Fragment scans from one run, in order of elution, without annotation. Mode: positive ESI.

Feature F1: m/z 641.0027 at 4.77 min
s (> 30 %): 582.015 / 602.029 / 641.006
m (10–30 %): 107.982 / 169.009 / 254.928 / 265.939 / 270.990 / 290.919 / 371.983 / 374.136 / 377.064 / 393.968 / 418.042 / 436.829 / 456.114 / 499.090 / 539.999 / 558.482 / 558.640 / 562.010 / 597.942 / 599.085 / 599.953 / 600.345 / 617.006 / 637.909 / 638.352

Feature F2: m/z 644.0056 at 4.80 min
s (> 30 %): 644.008
m (10–30 %): 640.998
w (≤ 10 %): 196.989 / 222.045 / 246.912 / 287.029 / 298.993 / 317.068 / 334.008 / 351.993 / 449.927 / 456.065 / 476.984 / 480.858 / 488.507 / 546.226 / 562.011 / 562.777 / 570.987 / 571.917 / 578.409 / 594.076 / 601.949 / 602.028 / 603.038 / 612.779 / 641.497 / 641.872

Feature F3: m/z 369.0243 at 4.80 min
s (> 30 %): 188.989 / 243.945 / 247.935 / 358.010
m (10–30 %): 106.066 / 138.988 / 194.966 / 207.038 / 218.949 / 251.932 / 305.991 / 313.939 / 318.000 / 326.102 / 328.740 / 338.948 / 340.891 / 341.234 / 348.015 / 348.729 / 348.999 / 349.978 / 351.949 / 352.137 / 360.000

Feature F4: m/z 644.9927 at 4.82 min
s (> 30 %): 144.983 / 224.854 / 232.936 / 254.910 / 267.994 / 317.073 / 324.035 / 329.025 / 336.997 / 353.952 / 364.964 / 442.998 / 458.863 / 468.327 / 504.546 / 518.005 / 520.868 / 529.843 / 545.001 / 556.391 / 566.167 / 586.403 / 595.744 / 603.020 / 621.954 / 641.305 / 641.479 / 641.513

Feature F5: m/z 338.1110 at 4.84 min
s (> 30 %): 151.965 / 163.109 / 215.068 / 235.962 / 242.869 / 243.761 / 247.125 / 253.136 / 255.054 / 262.863 / 271.212 / 272.915 / 273.858 / 274.907 / 279.126 / 308.034 / 310.960 / 313.918 / 336.235 / 338.107

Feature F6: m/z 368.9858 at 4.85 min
s (> 30 %): 229.923 / 245.939 / 247.931 / 269.944 / 355.943 / 367.014
m (10–30 %): 167.998 / 212.914 / 247.004 / 251.934 / 255.914 / 265.945 / 278.938 / 280.955 / 291.025 / 291.957 / 295.950 / 316.861 / 328.991 / 337.738 / 338.003 / 339.006 / 348.996 / 352.018 / 358.843 / 359.984

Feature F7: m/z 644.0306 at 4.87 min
s (> 30 %): 641.006
m (10–30 %): 167.086 / 199.040 / 207.000 / 214.969 / 291.953 / 292.891 / 345.086 / 354.982 / 366.255 / 372.962 / 455.905 / 461.402 / 475.982 / 515.135 / 520.001 / 540.205 / 545.297 / 550.931 / 596.971 / 599.145 / 602.020 / 603.031 / 622.986 / 639.891 / 639.976 / 641.498 / 641.998

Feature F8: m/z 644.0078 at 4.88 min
s (> 30 %): 644.009
m (10–30 %): 602.023 / 640.994
w (≤ 10 %): 80.949 / 133.968 / 227.024 / 283.953 / 331.029 / 337.091 / 348.996 / 351.958 / 375.370 / 378.805 / 378.960 / 392.839 / 399.282 / 455.997 / 483.111 / 488.900 / 493.156 / 557.078 / 570.199 / 575.437 / 582.001 / 593.096 / 602.977 / 639.148 / 642.021

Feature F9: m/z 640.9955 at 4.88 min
s (> 30 %): 602.027 / 641.004
m (10–30 %): 393.970 / 435.985 / 437.472 / 567.140 / 582.015 / 598.448 / 612.044
w (≤ 10 %): 194.879 / 230.917 / 234.947 / 254.931 / 274.999 / 282.112 / 298.989 / 322.846 / 390.806 / 392.002 / 454.518 / 460.986 / 467.538 / 501.998 / 529.135 / 540.004 / 598.160 / 602.997 / 627.114

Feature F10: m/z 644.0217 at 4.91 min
s (> 30 %): 262.924 / 511.019 / 599.995 / 602.021 / 603.030 / 640.996 / 641.496
m (10–30 %): 255.054 / 286.936 / 389.878 / 413.477 / 444.659 / 517.014 / 520.015 / 524.543 / 551.958 / 559.720 / 566.970 / 569.550 / 582.010 / 583.019 / 598.992 / 626.696 / 627.004 / 640.781 / 640.836 / 641.761 / 641.965

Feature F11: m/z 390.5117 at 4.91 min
s (> 30 %): 97.023 / 99.995 / 115.963 / 131.031 / 182.014 / 200.005 / 223.002 / 240.911 / 278.935 / 285.946 / 307.995 / 308.159 / 311.959 / 317.006 / 335.075 / 338.703 / 343.920 / 348.982 / 353.904 / 360.004 / 361.004
m (10–30 %): 124.879 / 141.090 / 275.154 / 303.190 / 344.004 / 369.019 / 381.435

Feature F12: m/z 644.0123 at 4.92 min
s (> 30 %): 644.010
m (10–30 %): 641.000 / 641.508
w (≤ 10 %): 107.869 / 182.970 / 199.028 / 207.008 / 207.962 / 211.905 / 247.933 / 338.014 / 345.387 / 380.760 / 397.970 / 404.901 / 409.306 / 423.223 / 428.737 / 475.155 / 480.719 / 568.893 / 599.584 / 601.988 / 602.034 / 603.784 / 623.986 / 640.841 / 641.998

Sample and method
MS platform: impact
Sample: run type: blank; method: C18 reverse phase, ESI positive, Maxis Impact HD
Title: Malawi Legume Study
